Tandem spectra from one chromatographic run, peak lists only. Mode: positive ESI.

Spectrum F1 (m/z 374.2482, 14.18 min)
mz;height
355.0720;1000
356.0715;955
311.2235;824
293.2129;657
325.2393;639
357.0687;411
356.0771;199
312.2269;168
294.2162;138
326.2426;136

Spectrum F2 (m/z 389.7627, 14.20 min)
mz;height
339.2549;1000
355.0721;445
307.2286;374
340.2583;246
293.2493;193
289.2179;117
371.2814;86
308.2319;84
321.2443;68
341.2342;55

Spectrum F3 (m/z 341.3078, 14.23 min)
mz;height
291.2336;1000
263.2385;501
309.2442;389
292.2368;269
245.2278;264
289.2180;257
307.2288;241
327.2546;204
197.1547;195
179.1441;172

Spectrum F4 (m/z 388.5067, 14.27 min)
mz;height
293.2493;1000
339.2549;747
307.2286;345
294.2526;206
340.2583;186
356.0753;165
261.2228;146
263.2385;145
295.2649;140
371.2813;140

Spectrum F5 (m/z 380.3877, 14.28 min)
mz;height
195.1239;1000
293.2492;502
339.2551;208
363.3126;107
196.1272;103
295.2650;73
261.2229;63
177.1131;50
339.2495;31
355.0720;29

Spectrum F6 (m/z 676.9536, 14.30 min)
mz;height
500.4701;1000
501.4735;365
166.8243;90
658.4924;89
502.4769;58
482.4593;58
250.2357;49
195.1239;42
167.1588;35
659.4958;33

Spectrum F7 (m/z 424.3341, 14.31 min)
mz;height
239.1503;1000
240.1537;122
407.3390;116
405.3596;55
177.1132;38
271.2649;37
422.2982;33
176.9697;28
408.3427;28
338.2522;23

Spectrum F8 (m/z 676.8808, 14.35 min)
mz;height
500.4702;1000
501.4736;363
658.4922;96
611.1915;92
166.8244;91
502.4769;58
482.4593;56
250.2357;55
659.4958;39
167.1588;36

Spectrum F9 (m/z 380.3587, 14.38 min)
mz;height
195.1239;1000
363.3125;242
223.1190;186
339.2549;168
190.1259;145
196.1272;102
177.1132;82
176.9698;74
229.2175;70
378.2715;66

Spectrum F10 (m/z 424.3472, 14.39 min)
mz;height
379.2477;1000
380.2509;302
405.3598;229
239.1503;204
407.3391;152
406.3628;82
271.2646;77
161.1182;62
422.2984;50
176.9698;41

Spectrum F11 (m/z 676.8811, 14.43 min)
mz;height
500.4702;1000
610.1879;435
501.4737;359
658.4924;98
355.0720;97
166.8244;91
482.4593;56
502.4770;56
250.2357;55
356.0724;42

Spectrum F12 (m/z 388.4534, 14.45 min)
mz;height
355.0721;1000
339.2550;538
293.2492;411
307.2286;308
305.0943;231
325.2392;146
340.2582;108
294.2526;86
356.0755;82
263.2385;73

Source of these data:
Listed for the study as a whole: Synechococcus, environmental samples
MS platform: solariX
Preparation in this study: Solid-phase extraction of DOM (PPL), LC-MS/MS in positive mode on a solariX instrument.
Material: marine dissolved organic matter extract
Method: positive mode MS2, solariX
Study: DOM Interlab-LCMS 2021- Lab 023
